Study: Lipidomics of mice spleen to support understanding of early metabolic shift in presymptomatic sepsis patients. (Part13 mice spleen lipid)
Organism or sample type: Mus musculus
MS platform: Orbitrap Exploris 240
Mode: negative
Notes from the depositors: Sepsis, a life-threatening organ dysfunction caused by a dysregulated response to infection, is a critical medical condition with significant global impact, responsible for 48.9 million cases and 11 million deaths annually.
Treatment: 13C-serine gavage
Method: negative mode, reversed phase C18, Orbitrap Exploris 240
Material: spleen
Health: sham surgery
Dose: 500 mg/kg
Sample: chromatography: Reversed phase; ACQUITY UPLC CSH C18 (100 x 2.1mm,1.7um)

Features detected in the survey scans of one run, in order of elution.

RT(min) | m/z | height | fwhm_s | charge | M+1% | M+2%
11.95 | 948.488 | 2.5e5 | 12 | - | - | -
11.95 | 808.502 | 1.5e5 | 12 | 1 | 47 | 31
11.96 | 886.518 | 2.1e5 | 12 | 1 | 57 | -
11.97 | 352.853 | 2.1e5 | 3 | - | - | -
11.97 | 512.166 | 1.7e5 | 21 | 1 | 31 | 35
11.98 | 263.889 | 2.2e5 | 148 | - | - | -
11.98 | 881.504 | 2.0e5 | 14 | 1 | 33 | -
11.98 | 753.553 | 1.9e5 | 13 | - | - | -
11.99 | 949.492 | 1.3e5 | 13 | 1 | 38 | -
12.07 | 803.628 | 7.3e5 | 12 | 1 | 47 | 16
12.07 | 966.195 | 2.6e5 | 16 | 1 | 96 | 57
12.07 | 965.194 | 2.6e5 | 19 | - | - | -
12.07 | 829.643 | 1.9e5 | 13 | 1 | 57 | -
12.08 | 702.544 | 1.9e5 | 17 | - | - | -
12.08 | 894.156 | 1.9e5 | 13 | - | - | -
12.08 | 816.611 | 1.4e5 | 13 | 1 | 54 | -
12.09 | 1011.200 | 8.7e5 | 12 | 1 | 95 | -
12.09 | 1079.188 | 5.0e5 | 12 | 1 | 89 | -
12.09 | 1014.199 | 4.8e5 | 11 | 1 | 59 | -
12.09 | 1028.192 | 3.1e5 | 9 | 1 | 100 | 93
12.09 | 1082.189 | 2.8e5 | 12 | - | - | -
12.09 | 1001.171 | 2.0e5 | 12 | 1 | 92 | -
12.09 | 570.846 | 1.2e5 | 152 | - | - | -
12.10 | 776.559 | 9.8e5 | 13 | 1 | 51 | 42
12.11 | 780.554 | 1.5e5 | 12 | 1 | 65 | 19
12.11 | 203.087 | 1.5e5 | 21 | - | - | -
12.12 | 1110.118 | 9.4e5 | 3 | 1 | 92 | 78
12.12 | 215.868 | 6.1e5 | 56 | - | - | -
12.12 | 1126.168 | 5.6e5 | 4 | 1 | 91 | 65
12.12 | 241.946 | 5.4e5 | 3 | - | - | -
12.12 | 1100.089 | 5.1e5 | 7 | 1 | 103 | 108
12.12 | 217.865 | 4.5e5 | 7 | - | - | -
12.12 | 227.894 | 4.4e5 | 3 | - | - | -
12.12 | 229.920 | 3.9e5 | 50 | - | - | -
12.12 | 1116.138 | 3.1e5 | 3 | 1 | 60 | 46
12.12 | 420.841 | 2.7e5 | 3 | 1 | 17 | -
12.12 | 341.049 | 2.6e5 | 152 | - | - | -
12.12 | 421.226 | 2.6e5 | 3 | - | - | -
12.12 | 313.968 | 2.4e5 | 3 | - | - | -
12.12 | 231.918 | 2.4e5 | 108 | - | - | -
12.12 | 323.997 | 2.3e5 | 3 | - | - | -
12.12 | 482.811 | 2.2e5 | 5 | - | - | -
12.12 | 307.936 | 2.0e5 | 3 | - | - | -
12.12 | 365.884 | 1.7e5 | 24 | - | - | -
12.12 | 367.907 | 1.5e5 | 3 | - | - | -
12.12 | 390.871 | 1.5e5 | 6 | - | - | -
12.12 | 271.921 | 1.5e5 | 20 | - | - | -
12.12 | 456.132 | 1.5e5 | 3 | - | - | -
12.12 | 274.960 | 1.5e5 | 3 | - | - | -
12.12 | 323.900 | 1.4e5 | 5 | - | - | -
12.12 | 204.974 | 1.3e5 | 143 | - | - | -
12.12 | 265.148 | 1.3e5 | 5 | - | - | -
12.14 | 1013.199 | 7.8e5 | 11 | - | - | -
12.14 | 1081.189 | 4.5e5 | 12 | - | - | -
12.14 | 1003.170 | 2.3e5 | 12 | 1 | 72 | 52
12.14 | 893.155 | 2.0e5 | 12 | - | - | -
12.14 | 1136.066 | 1.7e5 | 11 | 1 | 84 | -
12.14 | 1092.058 | 1.6e5 | 11 | 1 | 80 | 65
12.14 | 895.154 | 1.6e5 | 12 | - | - | -
12.14 | 1083.189 | 1.5e5 | 11 | 1 | 47 | -
12.14 | 1016.197 | 1.3e5 | 11 | 1 | 51 | 31
12.14 | 1090.060 | 1.3e5 | 10 | 1 | 95 | -
12.15 | 1138.063 | 2.1e5 | 12 | 1 | 81 | 62
12.17 | 726.544 | 1.8e5 | 24 | 1 | 46 | -
12.20 | 807.594 | 7.3e5 | 14 | 1 | 30 | -
12.21 | 874.578 | 1.5e5 | 14 | 1 | 62 | -
12.24 | 1025.161 | 5.9e5 | 13 | 1 | 102 | 93
12.30 | 303.939 | 1.5e5 | 148 | - | - | -
12.52 | 726.544 | 4.7e5 | 12 | 1 | 43 | 18
12.53 | 1106.138 | 1.2e5 | 12 | 1 | 74 | -
12.53 | 858.668 | 1.1e5 | 13 | - | - | -
12.54 | 923.646 | 2.3e5 | 14 | 1 | 67 | -
12.54 | 1008.236 | 1.4e5 | 12 | - | - | -
12.55 | 752.559 | 9.7e5 | 12 | - | - | -
12.55 | 1036.096 | 8.3e5 | 12 | 1 | 67 | 69
12.55 | 1034.097 | 5.2e5 | 11 | 1 | 84 | -
12.55 | 1064.187 | 3.3e5 | 9 | 1 | 89 | 88
12.55 | 1163.053 | 1.4e5 | 10 | - | - | -
12.56 | 1040.091 | 2.2e5 | 12 | - | - | -
12.57 | 1094.109 | 1.1e5 | 10 | 1 | 78 | -
12.58 | 753.563 | 4.4e5 | 12 | 1 | 34 | 6
12.58 | 857.665 | 4.0e5 | 13 | - | - | -
12.58 | 1025.161 | 4.0e5 | 10 | 1 | 95 | 96
12.58 | 1139.153 | 1.8e5 | 10 | - | - | -
12.58 | 1009.234 | 1.6e5 | 10 | 1 | 64 | -
12.58 | 1162.054 | 1.4e5 | 12 | - | - | -
12.58 | 1069.131 | 1.4e5 | 11 | - | - | -
12.58 | 1070.205 | 1.3e5 | 9 | 1 | 57 | -
12.58 | 1160.053 | 1.1e5 | 12 | 1 | 96 | -
12.59 | 1039.093 | 3.5e5 | 12 | - | - | -
12.59 | 1007.235 | 1.7e5 | 12 | - | - | -
12.59 | 1096.106 | 1.3e5 | 11 | - | - | -
12.59 | 1104.138 | 1.2e5 | 10 | 1 | 90 | -
12.59 | 1041.089 | 1.2e5 | 10 | - | - | -
12.61 | 1141.145 | 1.8e5 | 13 | 1 | 79 | 72
12.61 | 900.593 | 1.7e5 | 27 | 1 | 42 | 16
12.61 | 985.616 | 1.3e5 | 12 | - | - | -
12.63 | 829.643 | 2.1e5 | 11 | 1 | 51 | -
12.64 | 1053.169 | 1.1e5 | 18 | - | - | -
12.68 | 778.574 | 2.1e5 | 15 | 1 | 61 | 22
12.69 | 1062.065 | 1.6e5 | 9 | 1 | 60 | -
12.71 | 304.914 | 7.2e5 | 216 | - | - | -
12.76 | 1092.058 | 6.9e5 | 12 | - | - | -
12.76 | 1091.060 | 4.7e5 | 12 | - | - | -
12.76 | 221.889 | 1.5e5 | 37 | - | - | -
12.77 | 1101.089 | 7.5e5 | 12 | - | - | -
12.77 | 321.904 | 1.1e5 | 62 | - | - | -
12.78 | 1085.167 | 2.1e5 | 11 | 1 | 52 | -
12.78 | 508.876 | 1.4e5 | 156 | - | - | -
12.79 | 1093.058 | 5.0e5 | 12 | 1 | 82 | 56
12.79 | 1090.060 | 4.6e5 | 11 | - | - | -
12.79 | 440.889 | 2.3e5 | 132 | - | - | -
12.80 | 1100.089 | 8.1e5 | 12 | - | - | -
12.80 | 1104.085 | 4.9e5 | 12 | - | - | -
12.80 | 893.155 | 2.6e5 | 14 | - | - | -
12.81 | 1001.171 | 8.4e5 | 11 | 1 | 90 | 107
12.81 | 863.561 | 1.6e5 | 13 | - | - | -
12.82 | 1028.192 | 5.2e5 | 13 | 1 | 102 | -
12.83 | 372.901 | 2.0e5 | 61 | - | - | -
12.83 | 1024.177 | 1.2e5 | 13 | - | - | -
12.83 | 1017.196 | 1.1e5 | 11 | - | - | -
12.85 | 924.528 | 1.7e5 | 13 | 1 | 57 | 23
12.85 | 992.514 | 1.2e5 | 13 | - | - | -
12.86 | 207.837 | 5.3e5 | 149 | - | - | -
12.86 | 862.557 | 2.8e5 | 13 | - | - | -
12.86 | 242.898 | 1.1e5 | 26 | - | - | -
12.87 | 205.840 | 4.9e5 | 148 | - | - | -
12.87 | 209.834 | 2.1e5 | 28 | - | - | -
12.97 | 627.532 | 1.3e5 | 12 | - | - | -
12.98 | 610.541 | 4.8e5 | 12 | 1 | 48 | 11
13.00 | 600.513 | 1.8e5 | 13 | 1 | 44 | -
13.04 | 1090.060 | 5.4e5 | 7 | 1 | 103 | -
13.04 | 1136.066 | 1.2e5 | 7 | 1 | 84 | -
13.05 | 1092.058 | 8.5e5 | 7 | 1 | 68 | 63
13.05 | 1110.117 | 4.9e5 | 7 | 1 | 93 | 69
13.05 | 728.559 | 3.4e5 | 7 | - | - | -
13.05 | 803.105 | 2.4e5 | 7 | 1 | 76 | -
13.05 | 1057.091 | 1.8e5 | 6 | 1 | 59 | 51
13.05 | 1037.196 | 1.5e5 | 6 | 1 | 90 | 69
13.05 | 1055.090 | 1.3e5 | 8 | 1 | 97 | -
13.05 | 220.814 | 1.2e5 | 28 | - | - | -
13.06 | 1001.171 | 8.9e5 | 7 | 1 | 96 | -
13.06 | 858.622 | 3.4e5 | 15 | 1 | 62 | 23
13.06 | 1152.020 | 3.3e5 | 5 | 1 | 64 | 58
13.06 | 1150.019 | 2.1e5 | 6 | 1 | 97 | -
13.06 | 908.638 | 1.7e5 | 15 | - | - | -
13.06 | 1024.178 | 1.5e5 | 7 | - | - | -
13.06 | 1128.171 | 1.1e5 | 5 | 1 | 61 | 50
13.08 | 1162.051 | 3.1e5 | 7 | 1 | 94 | 44
13.08 | 1085.164 | 2.8e5 | 7 | - | - | -
13.08 | 1160.052 | 2.4e5 | 6 | 1 | 109 | -
13.08 | 1138.067 | 1.3e5 | 7 | 1 | 73 | 68
13.09 | 1090.155 | 2.0e5 | 8 | - | - | -
13.09 | 729.563 | 1.4e5 | 7 | 1 | 34 | -
13.09 | 718.539 | 1.3e5 | 7 | 1 | 50 | -
13.10 | 297.869 | 1.4e5 | 5 | - | - | -
13.10 | 616.224 | 1.2e5 | 8 | - | - | -
13.11 | 339.200 | 3.2e5 | 18 | - | - | -
13.11 | 421.226 | 1.2e5 | 10 | - | - | -
13.12 | 752.340 | 3.8e5 | 5 | 1 | 51 | 110
13.12 | 681.511 | 1.8e5 | 4 | 1 | 34 | -
13.12 | 1233.196 | 1.6e5 | 6 | 1 | 56 | -
13.12 | 1151.188 | 1.5e5 | 5 | 1 | 99 | -
13.12 | 756.336 | 1.3e5 | 3 | 1 | 50 | -
13.12 | 762.370 | 1.2e5 | 3 | 1 | 53 | 90
13.13 | 917.185 | 1.5e5 | 3 | - | - | -
13.13 | 926.081 | 1.2e5 | 3 | - | - | -
13.14 | 938.107 | 1.7e5 | 3 | 1 | 61 | -
13.14 | 928.080 | 1.7e5 | 3 | - | - | -
13.16 | 776.559 | 6.4e5 | 5 | 1 | 44 | -
13.16 | 683.172 | 2.7e5 | 3 | - | - | -
13.16 | 491.359 | 2.2e5 | 5 | - | - | -
13.16 | 1235.144 | 1.8e5 | 5 | - | - | -
13.17 | 1194.156 | 5.9e5 | 7 | 1 | 55 | -
13.17 | 1203.129 | 5.1e5 | 6 | - | - | -
13.17 | 1239.141 | 4.4e5 | 6 | 1 | 123 | 97
13.17 | 1213.252 | 4.2e5 | 5 | 1 | 68 | 67
13.17 | 1220.105 | 3.0e5 | 5 | - | - | -
13.17 | 1212.157 | 2.7e5 | 25 | - | - | -
13.18 | 955.120 | 5.4e5 | 5 | - | - | -
13.18 | 1216.101 | 5.3e5 | 6 | 1 | 102 | -
13.18 | 803.195 | 3.0e5 | 3 | - | - | -
13.18 | 1186.124 | 2.3e5 | 7 | - | - | -
13.20 | 203.074 | 6.1e5 | 5 | - | - | -
13.20 | 288.936 | 4.2e5 | 6 | - | - | -
13.20 | 1214.102 | 3.8e5 | 5 | 1 | 85 | -
13.20 | 953.122 | 3.5e5 | 6 | - | - | -
13.20 | 1220.215 | 3.3e5 | 6 | - | - | -
13.20 | 1205.135 | 3.0e5 | 9 | - | - | -
13.21 | 1119.200 | 7.1e5 | 5 | - | - | -
13.21 | 752.559 | 4.3e5 | 6 | 1 | 44 | -
13.21 | 982.117 | 4.1e5 | 2 | - | - | -
13.21 | 201.071 | 4.1e5 | 5 | - | - | -
13.21 | 937.109 | 4.0e5 | 5 | - | - | -
13.21 | 954.122 | 3.8e5 | 5 | - | - | -
13.21 | 227.491 | 2.3e5 | 6 | - | - | -
13.22 | 812.541 | 7.6e5 | 5 | 1 | 64 | -
13.22 | 1063.136 | 6.9e5 | 5 | 1 | 60 | 61
13.22 | 1061.138 | 6.3e5 | 7 | - | - | -
13.22 | 1238.143 | 5.1e5 | 7 | - | - | -
